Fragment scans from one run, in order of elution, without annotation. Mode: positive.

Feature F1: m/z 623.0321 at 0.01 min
331.9563:150 393.9713:254 413.9764:162 415.9723:169 455.9873:218 475.9926:212 477.9865:372 540.0063:999 558.0147:301 623.0311:885

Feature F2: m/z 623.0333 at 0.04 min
393.9713:260 413.9745:136 415.9711:137 455.9864:202 475.9922:239 477.9882:409 540.0055:999 541.0087:128 558.0215:345 623.0315:952

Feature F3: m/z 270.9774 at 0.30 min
134.9578:71 135.0021:999 136.0092:141 136.0669:68 140.0651:77 156.0406:212 160.0380:98 205.0711:117 214.0019:230 225.0259:86

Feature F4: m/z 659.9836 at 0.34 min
104.1074:198 135.0045:263 150.9737:427 214.0078:251 221.0159:547 236.9899:191 280.0897:999 281.0870:176 296.0684:452 326.0178:412

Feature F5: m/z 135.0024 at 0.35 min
110.0344:559 119.0356:999

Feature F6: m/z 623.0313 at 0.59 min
331.9534:132 393.9684:187 413.9767:152 415.9685:131 455.9837:174 475.9933:276 477.9908:331 540.0056:999 558.0115:322 623.0310:916

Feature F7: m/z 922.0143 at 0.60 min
104.1049:108 105.1120:37 159.0268:41 258.1075:50 280.0896:277 296.0670:129 298.0622:43 545.1590:34 790.0038:46 922.0186:999

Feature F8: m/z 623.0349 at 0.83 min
331.9544:153 393.9689:213 413.9743:151 415.9730:181 455.9872:179 475.9936:236 477.9885:372 540.0063:999 558.0164:358 623.0311:841

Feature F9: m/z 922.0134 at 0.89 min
175.1233:24 192.0774:17 280.0880:54 301.1428:27 448.0346:17 540.3047:17 565.9648:20 789.9648:21 790.0158:30 922.0104:999

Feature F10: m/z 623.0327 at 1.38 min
331.9514:128 393.9677:254 413.9751:167 415.9728:150 455.9849:188 475.9915:238 477.9877:418 540.0046:999 558.0139:377 623.0308:841

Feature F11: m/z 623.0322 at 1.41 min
393.9697:255 413.9771:159 415.9730:153 455.9879:189 475.9941:210 477.9910:430 540.0057:999 541.0077:152 558.0177:372 623.0295:922

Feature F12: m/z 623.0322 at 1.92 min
393.9689:245 413.9755:131 415.9725:132 455.9887:222 475.9958:222 477.9880:353 540.0076:999 541.0060:150 558.0146:292 623.0331:892

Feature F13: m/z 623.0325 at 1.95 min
331.9515:130 393.9713:242 413.9773:140 415.9715:154 455.9892:201 475.9941:231 477.9901:358 540.0052:999 558.0182:335 623.0326:855

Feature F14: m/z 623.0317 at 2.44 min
393.9696:250 413.9760:158 415.9716:177 455.9898:237 475.9958:262 477.9913:392 540.0064:999 541.0094:144 558.0140:321 623.0327:900

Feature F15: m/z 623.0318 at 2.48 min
331.9521:144 393.9688:210 413.9730:156 415.9718:113 455.9858:204 475.9927:204 477.9892:400 540.0035:999 558.0174:336 623.0326:898

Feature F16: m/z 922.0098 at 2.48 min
148.0322:15 301.0727:135 302.0468:14 302.0827:22 402.1260:14 540.0912:14 677.9814:31 790.9986:16 845.2985:17 922.0120:999

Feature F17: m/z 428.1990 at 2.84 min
125.0025:91 176.1042:91 180.1039:94 184.0700:999 187.1103:103 235.0973:103 250.0719:167 278.0709:170 296.1575:122 301.1074:89

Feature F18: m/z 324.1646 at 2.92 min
110.0344:24 128.0766:33 135.0258:76 137.0261:24 137.0430:37 152.0561:999 153.0412:130 153.0582:117 180.1022:24 251.0398:27

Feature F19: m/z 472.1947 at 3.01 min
125.0977:166 203.1048:150 203.1298:201 225.1156:131 240.1622:283 254.1766:376 292.1433:140 300.1820:999 301.1852:192 338.1449:133

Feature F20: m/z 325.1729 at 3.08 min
126.0911:68 136.0740:173 137.0453:140 152.0563:999 153.0431:141 153.0641:153 164.0701:411 165.0750:105 233.0363:115 251.0552:65

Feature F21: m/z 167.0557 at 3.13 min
133.0139:574 134.0177:62 149.0424:160 149.1051:62 150.9893:106 151.0228:999 152.0213:228 153.0146:109 157.0009:97 167.0566:593

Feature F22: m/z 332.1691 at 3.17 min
132.0281:197 137.0464:100 149.0433:171 167.0556:999 168.0572:93 169.0353:246 208.1332:86 225.0410:155 226.1440:107 267.1006:96

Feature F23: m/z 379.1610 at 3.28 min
136.0724:84 137.0458:999 152.0567:72 204.0730:135 220.1139:101 232.0726:196 257.0948:68 260.1540:238 261.1465:186 361.1505:71

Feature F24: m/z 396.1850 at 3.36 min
102.0583:86 152.0546:140 153.0622:77 199.0718:87 215.1317:104 216.1287:96 234.1355:999 235.1367:128 264.1421:95 280.1393:345

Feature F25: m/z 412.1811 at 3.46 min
152.0571:43 164.0552:54 234.1350:999 235.1391:113 236.1397:25 280.1420:380 281.1411:46

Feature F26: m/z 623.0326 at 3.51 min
331.9508:116 393.9744:199 413.9773:127 415.9738:156 455.9856:199 475.9961:283 477.9881:386 540.0064:999 558.0172:304 623.0340:918

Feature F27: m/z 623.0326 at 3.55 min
331.9549:149 393.9698:240 413.9783:149 415.9697:170 455.9871:213 475.9925:234 477.9889:390 540.0058:946 558.0153:327 623.0312:999

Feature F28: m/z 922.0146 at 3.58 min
274.1038:20 301.1197:23 301.1458:21 395.1961:23 536.2045:18 554.2487:18 601.4818:18 622.0342:32 790.0012:50 922.0136:999

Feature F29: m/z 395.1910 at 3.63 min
137.0455:999 138.0481:70 152.0571:49 164.0551:37 234.1337:590 235.1310:71 280.1393:133 281.1389:26 345.1531:48 363.1586:65

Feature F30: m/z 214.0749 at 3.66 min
130.9267:83 146.9966:96 155.0368:98 158.9261:85 171.0393:84 176.9312:253 191.0583:277 194.9499:249 209.0679:999 211.0142:106

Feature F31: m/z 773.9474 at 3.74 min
337.2509:144 338.2540:41 462.2658:999 463.2689:300 464.2668:85 480.2760:439 481.2798:126 498.2864:292 499.2901:85 516.2975:116

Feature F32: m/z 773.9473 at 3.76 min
337.2516:149 338.2553:43 462.2662:999 463.2693:296 464.2675:85 480.2762:418 481.2798:127 498.2870:277 499.2907:83 516.2974:109

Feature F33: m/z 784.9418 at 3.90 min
337.2520:149 462.2642:999 463.2672:310 480.2767:405 481.2782:124 498.2899:224 502.2604:116 520.2740:257 538.2800:987 539.2794:294

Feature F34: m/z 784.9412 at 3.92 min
268.1662:199 337.2533:166 462.2652:950 463.2692:289 464.2666:121 480.2765:338 498.2845:227 520.2694:223 538.2797:999 539.2845:306

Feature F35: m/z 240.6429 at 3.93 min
108.0119:181 126.0218:999 145.0981:215 147.1179:146 171.1186:140 199.1469:178 211.1474:139 213.1641:158 227.1799:122 237.1627:167

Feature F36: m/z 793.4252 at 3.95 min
337.2512:263 462.2664:999 463.2727:272 464.2633:93 480.2716:283 481.2814:84 498.2828:186 499.2892:64 500.2099:119 554.2500:69

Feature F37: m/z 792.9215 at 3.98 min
337.2535:233 338.2514:66 462.2659:999 463.2704:303 464.2710:103 480.2784:360 481.2822:83 498.2866:151 500.2129:97 554.2422:59

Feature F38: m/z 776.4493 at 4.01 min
337.2508:157 338.2542:43 462.2654:999 463.2689:314 464.2672:96 480.2756:424 481.2799:131 498.2863:270 499.2909:88 516.2966:104

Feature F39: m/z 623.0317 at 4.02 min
331.9524:127 393.9697:216 413.9772:156 415.9731:147 455.9862:201 475.9922:256 477.9898:381 540.0053:999 558.0172:359 623.0312:918

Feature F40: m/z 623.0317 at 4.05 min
331.9542:141 393.9696:233 413.9750:163 415.9709:161 455.9881:197 475.9939:226 477.9890:404 540.0073:999 558.0182:358 623.0312:905

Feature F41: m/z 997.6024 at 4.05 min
337.2494:168 410.2692:242 428.2779:249 446.2890:342 462.2654:999 463.2699:334 464.2791:145 480.2777:396 482.3067:154 498.2879:219

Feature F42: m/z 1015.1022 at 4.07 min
462.2663:999 463.2702:250 464.2752:218 480.2760:940 481.2787:385 482.3002:287 498.2884:944 499.2888:269 516.2947:434 517.2977:168

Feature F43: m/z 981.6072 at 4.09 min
294.2051:703 337.2476:294 412.2847:384 430.2932:239 462.2639:999 463.2708:340 470.2345:139 480.2744:479 481.2830:126 498.2788:192

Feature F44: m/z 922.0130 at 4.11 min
337.2523:50 462.2686:101 463.2786:29 480.2786:35 498.2869:31 565.9423:15 677.9907:18 789.9228:16 789.9920:30 922.0172:999

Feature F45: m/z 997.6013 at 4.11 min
337.2476:194 410.2659:339 428.2782:611 446.2901:448 462.2646:999 463.2685:401 464.2970:377 480.2725:453 482.3105:292 498.2896:216

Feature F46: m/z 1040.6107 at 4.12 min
462.2654:944 480.2752:854 481.2805:277 498.2874:958 499.2918:294 516.2969:656 538.2800:999 539.2862:287 1031.5887:616 1032.5989:435

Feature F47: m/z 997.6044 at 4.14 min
337.2480:169 410.2701:207 428.2770:393 446.2912:393 447.2957:145 462.2662:999 463.2710:273 464.2912:210 480.2773:410 498.2859:196

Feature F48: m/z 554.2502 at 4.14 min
104.1087:26 161.1300:17 184.0730:187 420.2367:28 429.2306:18 500.2142:25 518.2175:28 536.2333:133 537.2310:40 554.2448:999

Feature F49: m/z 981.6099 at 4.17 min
337.2509:178 412.2835:145 462.2660:999 463.2705:311 464.2652:89 480.2767:423 481.2789:122 498.2873:210 499.2954:63 516.2969:83

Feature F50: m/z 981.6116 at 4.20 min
337.2513:319 412.2824:384 430.2947:199 448.3060:101 462.2664:999 463.2694:300 464.2679:99 480.2759:403 481.2803:113 498.2864:192

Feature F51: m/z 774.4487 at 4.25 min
337.2517:156 462.2658:999 463.2689:306 464.2682:99 480.2763:444 481.2799:128 482.2790:46 498.2869:264 499.2899:90 516.2979:90

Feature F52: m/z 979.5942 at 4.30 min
337.2515:178 428.2802:119 446.2900:317 447.2935:94 462.2658:999 463.2704:279 464.2964:304 480.2787:392 481.2814:113 498.2887:183

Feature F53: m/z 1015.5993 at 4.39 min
337.2498:169 462.2660:999 463.2688:296 464.2814:933 465.2845:284 480.2777:528 481.2806:147 482.2902:159 498.2869:270 522.2863:103

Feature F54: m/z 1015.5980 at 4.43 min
337.2505:133 462.2657:962 463.2691:298 464.2810:999 465.2852:338 480.2763:424 481.2804:117 482.2914:175 498.2892:233 522.2859:180

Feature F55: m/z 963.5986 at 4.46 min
335.2358:121 410.2685:162 428.2777:593 429.2820:142 430.2933:202 444.2717:290 446.2880:156 464.2821:999 465.2862:247 482.2908:145

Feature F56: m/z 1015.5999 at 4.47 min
462.2659:451 463.2692:136 464.2802:999 465.2836:308 466.2822:94 480.2762:176 482.2925:188 498.2863:107 500.3017:161 522.2863:145

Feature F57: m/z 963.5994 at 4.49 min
335.2354:94 410.2672:141 428.2783:230 429.2812:62 446.2876:93 464.2821:999 465.2858:302 466.2834:77 482.2906:175 500.3027:140

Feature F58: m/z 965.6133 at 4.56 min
337.2510:191 412.2828:999 413.2865:300 430.2934:649 431.2962:189 448.3036:227 464.2809:752 465.2840:212 466.3126:240 482.2919:127

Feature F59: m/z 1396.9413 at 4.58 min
412.2834:123 430.2936:275 431.2971:76 448.3038:280 449.3081:81 466.3151:999 467.3189:279 931.6274:607 932.6302:366 933.6330:113

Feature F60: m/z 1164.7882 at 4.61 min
412.2826:248 430.2959:400 431.3058:162 448.3042:430 449.3103:183 464.2798:328 465.2904:236 466.3162:999 467.3176:349 500.2985:270

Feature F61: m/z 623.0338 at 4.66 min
331.9531:128 393.9687:218 413.9774:146 455.9875:178 475.9919:239 477.9886:402 540.0057:999 541.0067:140 558.0172:344 623.0319:960

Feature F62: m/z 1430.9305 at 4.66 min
430.2926:147 448.3048:187 466.3155:908 467.3183:266 500.3028:288 931.6287:267 932.6282:137 965.6155:999 966.6177:629 967.6210:231

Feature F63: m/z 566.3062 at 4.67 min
104.1096:22 162.0655:29 184.0729:114 232.1436:47 318.1804:26 384.2250:288 385.2245:61 416.2520:999 417.2541:290 418.2570:60

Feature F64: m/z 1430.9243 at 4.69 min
430.2939:140 448.3018:196 466.3144:919 467.3188:274 500.3042:332 931.6258:266 932.6278:172 965.6140:999 966.6182:628 967.6206:240

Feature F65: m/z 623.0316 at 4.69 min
331.9530:147 393.9701:204 415.9729:169 455.9858:206 475.9927:230 477.9878:370 540.0057:999 541.0088:134 558.0162:345 623.0304:975

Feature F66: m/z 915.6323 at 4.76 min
337.2512:228 412.2830:999 413.2857:271 414.2980:570 415.3038:161 430.2940:543 431.2965:155 432.3096:184 448.3051:152 466.3158:150

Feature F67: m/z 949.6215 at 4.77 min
412.2845:630 413.2857:220 414.2982:445 430.2943:650 431.2982:196 448.3032:276 464.2812:999 465.2839:292 466.3141:542 488.2983:294

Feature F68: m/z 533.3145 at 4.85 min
104.1074:110 125.0008:43 184.0730:999 253.1943:29 363.2976:25 381.3139:162 382.3149:48 399.3238:233 400.3268:85 518.3214:73

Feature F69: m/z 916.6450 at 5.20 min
412.2832:183 413.2872:62 414.2982:999 415.3020:284 430.2931:128 432.3091:294 433.3121:85 450.3191:247 451.3234:68 472.3025:82

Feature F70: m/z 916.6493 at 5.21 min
339.2678:60 412.2841:34 414.2983:999 415.3015:288 416.3053:42 430.2939:38 432.3083:277 433.3130:77 450.3192:232 451.3229:66

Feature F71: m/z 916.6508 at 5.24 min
339.2672:68 412.2844:88 414.2983:999 415.3020:283 416.3041:42 430.2948:64 432.3082:252 433.3127:75 450.3196:177 451.3236:55

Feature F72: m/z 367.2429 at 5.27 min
119.0829:108 129.0692:76 145.0965:77 147.1221:89 153.1281:69 159.1183:82 334.2519:76 365.1242:84 365.2250:999 367.2472:665

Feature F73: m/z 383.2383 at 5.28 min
128.1461:66 161.0944:67 172.1331:71 209.1160:332 210.1199:104 295.1482:999 296.1491:165 349.2319:97 381.2240:408 383.2429:137

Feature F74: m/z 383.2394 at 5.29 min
109.0999:84 198.1850:85 199.1521:133 209.1158:424 265.1382:79 295.1470:999 296.1526:143 365.2319:102 381.2229:917 383.2417:243

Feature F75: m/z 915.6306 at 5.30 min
184.0724:999 337.2514:156 412.2822:745 413.2861:187 414.2986:938 415.2996:255 430.2958:370 432.3071:286 450.3190:174 468.3075:464

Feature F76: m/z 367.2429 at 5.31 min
109.1020:62 133.0942:47 175.1546:43 176.1207:41 209.1141:51 265.1412:67 347.2205:46 365.1666:43 365.2243:624 367.2439:999

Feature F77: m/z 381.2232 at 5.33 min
159.1131:293 239.1756:234 253.1918:282 255.2130:296 281.2267:440 295.1473:463 362.2809:302 365.3155:592 379.2491:251 381.2288:999

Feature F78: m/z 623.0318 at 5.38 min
351.9591:117 393.9711:234 413.9782:159 415.9695:138 455.9868:171 475.9919:257 477.9880:390 540.0052:999 558.0156:405 623.0316:996

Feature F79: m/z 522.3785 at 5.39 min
104.1085:108 148.0073:236 184.0713:999 346.2607:125 347.2545:173 348.2628:136 379.3000:147 468.3361:135 486.2632:163 520.3381:171

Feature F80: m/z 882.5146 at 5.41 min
104.1069:199 184.0735:556 185.0779:33 431.2191:28 437.1908:26 450.3006:91 468.3074:999 469.3111:270 470.3100:48 490.2885:47

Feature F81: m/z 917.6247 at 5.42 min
104.1069:128 184.0729:302 412.2812:90 414.2993:110 430.2975:63 450.2981:69 468.3063:999 469.3109:250 470.3116:49 472.3004:45

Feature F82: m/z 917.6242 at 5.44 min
184.0704:309 412.2831:999 413.2873:272 414.2994:861 415.3037:289 430.2932:563 466.3172:340 468.3045:749 469.3140:283 472.3025:368

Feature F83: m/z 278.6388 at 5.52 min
104.1072:174 107.0884:88 112.9932:101 124.9996:126 149.0091:151 184.0738:999 190.9654:112 216.9807:338 228.9790:244 240.0968:94

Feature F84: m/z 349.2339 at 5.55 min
135.0788:73 145.1019:110 147.1081:62 159.1206:66 184.0748:98 208.0913:61 259.1838:65 271.2090:79 347.2068:97 349.2329:999

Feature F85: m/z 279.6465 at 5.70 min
95.0887:137 104.1072:330 124.9985:325 133.0990:141 149.0252:187 181.0221:153 184.0724:999 190.9619:376 216.9818:335 240.1006:879

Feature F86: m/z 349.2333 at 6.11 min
140.0806:59 157.0946:58 161.0950:52 221.1137:83 239.1229:169 240.1213:56 264.2430:59 290.2086:63 347.2217:92 349.2331:999

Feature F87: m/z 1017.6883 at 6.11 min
104.1067:331 184.0730:740 496.3382:969 497.3386:243 510.3551:465 511.3579:111 522.3530:999 523.3599:280 544.3336:136 1017.6982:99

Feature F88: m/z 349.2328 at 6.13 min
139.0785:46 184.0677:51 209.1196:42 221.1180:50 239.1223:111 297.1644:38 297.1914:38 316.2104:39 347.2030:36 349.2320:999

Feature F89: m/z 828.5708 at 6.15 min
104.1067:506 184.0741:80 459.2477:280 460.2454:67 473.2632:791 474.2664:248 518.3228:429 519.3212:75 532.3350:999 533.3374:272

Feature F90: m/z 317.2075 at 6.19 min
96.0930:54 104.1042:84 159.1232:57 167.1263:49 172.9590:74 176.0770:55 184.0735:167 228.9814:61 262.1506:50 317.2093:999

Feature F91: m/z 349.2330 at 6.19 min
95.0507:56 131.1081:54 152.9909:54 157.0695:55 161.0966:61 275.2149:70 311.2484:54 319.2309:50 347.2150:128 349.2301:999

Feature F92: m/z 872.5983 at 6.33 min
146.9814:308 184.0742:46 341.3041:147 342.3016:36 487.2773:674 488.2794:171 489.2888:37 546.3513:999 547.3542:308 548.3516:53

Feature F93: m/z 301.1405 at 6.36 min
124.9982:123 131.0880:128 154.9499:148 172.9529:190 184.0725:547 190.9638:999 228.9795:446 240.0963:136 246.9859:176 301.1409:279

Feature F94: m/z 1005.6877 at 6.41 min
104.1065:129 184.0721:312 506.3615:59 524.3676:999 525.3717:284 526.3726:50 546.3499:27

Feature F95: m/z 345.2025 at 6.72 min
107.0855:31 111.1164:26 147.1184:22 184.0649:26 185.1164:24 215.0171:22 264.2732:23 320.2965:21 327.0772:31 345.2023:999

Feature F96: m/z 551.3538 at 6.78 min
184.0726:593 209.1149:238 225.1096:999 226.1109:107 249.1459:67 333.2250:57 349.2332:985 350.2355:193 549.3359:57 551.3541:802

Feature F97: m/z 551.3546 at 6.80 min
104.1098:86 184.0729:576 209.1141:258 225.1098:999 226.1124:160 333.2374:131 349.2335:773 350.2350:238 549.3436:233 551.3526:676

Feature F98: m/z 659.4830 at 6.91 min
221.1134:177 261.1451:999 262.1501:143 331.2209:137 332.2275:75 333.2360:984 334.2419:154 348.2847:161 349.2308:368 350.2340:83

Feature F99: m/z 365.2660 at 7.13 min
115.0653:39 131.0823:46 145.1102:37 153.9894:38 209.1185:39 227.1770:42 228.0389:44 363.1912:41 363.2473:383 365.2641:999

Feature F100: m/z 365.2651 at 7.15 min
105.0666:21 109.0997:35 149.0920:20 157.0987:26 171.1178:32 184.0781:38 209.1131:70 215.1682:19 363.2450:142 365.2633:999

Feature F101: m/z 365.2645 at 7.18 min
109.0675:61 196.1273:56 199.1536:75 236.8786:53 262.2384:63 290.0902:52 363.2504:138 363.2873:76 365.2657:999

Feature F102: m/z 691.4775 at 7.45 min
184.0751:395 205.1224:299 209.1153:474 277.1423:480 289.1378:404 291.1513:384 295.1512:999 347.2160:368 689.4659:809 691.4726:719

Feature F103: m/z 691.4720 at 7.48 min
205.1203:263 209.1134:632 277.1377:562 291.1562:365 295.1512:661 347.2144:253 349.2355:277 365.2292:207 689.4595:999 691.4748:849

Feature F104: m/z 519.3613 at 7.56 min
104.1065:107 146.9823:81 184.0729:999 209.1151:155 239.1240:117 261.1468:139 333.2420:89 459.2364:113 517.3487:179 519.3626:778

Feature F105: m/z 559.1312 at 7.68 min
225.0439:30 225.0623:43 226.0368:23 227.0360:36 286.0088:20 299.0590:31 300.0645:24 301.0576:38 357.0705:37 559.1292:999

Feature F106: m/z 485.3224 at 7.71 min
137.0427:13 163.1566:8 184.0757:22 272.1935:7 315.2249:13 441.2148:11 441.3311:108 442.3462:34 483.3441:11 485.3238:999

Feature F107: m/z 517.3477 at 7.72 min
104.1060:39 165.0887:84 184.0709:256 225.0713:45 261.1454:354 262.1555:62 318.2046:71 331.2189:68 459.2488:108 517.3486:999

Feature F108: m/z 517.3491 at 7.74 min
165.0878:106 184.0745:100 219.1330:168 261.1442:967 262.1493:193 275.1588:175 318.2107:95 331.2235:250 404.2519:113 517.3470:999

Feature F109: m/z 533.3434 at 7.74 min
184.0709:39 225.1107:999 226.1078:151 331.2224:419 332.2256:136 463.2838:51 476.2517:39 507.2809:67 531.3521:64 533.3398:622

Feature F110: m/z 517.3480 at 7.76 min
165.0907:103 184.0734:85 189.1261:81 261.1460:942 262.1513:226 275.1610:139 318.2169:263 319.2194:72 331.2232:160 517.3484:999

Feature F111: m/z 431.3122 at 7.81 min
175.1103:58 179.0683:57 179.1031:55 205.1205:111 219.1295:93 220.1444:59 249.1558:62 318.2240:67 429.2983:51 431.3107:999

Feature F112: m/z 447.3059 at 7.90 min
105.0721:64 107.0866:88 109.0992:71 331.1454:102 331.1737:109 331.2248:831 332.2218:172 339.2693:65 414.2982:71 447.3042:999

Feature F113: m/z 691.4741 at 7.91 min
209.1147:471 235.1216:115 277.1405:535 295.1501:999 296.1546:103 349.2326:152 365.2312:148 367.2419:105 689.4560:186 691.4720:194

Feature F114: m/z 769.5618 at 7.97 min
146.9819:60 184.0728:999 185.0743:46 597.4845:63 598.4911:29 721.4794:59 722.4835:29 758.5724:108 759.5710:44 766.6086:31

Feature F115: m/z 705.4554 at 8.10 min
184.0734:995 185.0767:154 209.1148:999 210.1168:103 263.1249:373 264.1285:71 265.1386:36 293.1356:29 295.1491:26 365.2258:27

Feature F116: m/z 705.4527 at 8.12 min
184.0722:535 185.0767:78 209.1140:999 210.1165:106 263.1240:288 264.1268:64 265.1383:33 365.2260:21

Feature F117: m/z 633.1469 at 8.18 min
223.0637:18 225.0580:17 264.2695:51 299.0614:13 355.0674:16 356.0719:20 357.0764:18 358.0535:13 631.4379:11 633.1488:999

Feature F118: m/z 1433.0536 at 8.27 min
184.0722:59 721.4767:57 722.4838:31 758.5698:21 780.5499:999 781.5540:462 782.5610:163 783.5626:30 784.5811:54

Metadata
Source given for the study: animalia
Mass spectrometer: maXis
Preparation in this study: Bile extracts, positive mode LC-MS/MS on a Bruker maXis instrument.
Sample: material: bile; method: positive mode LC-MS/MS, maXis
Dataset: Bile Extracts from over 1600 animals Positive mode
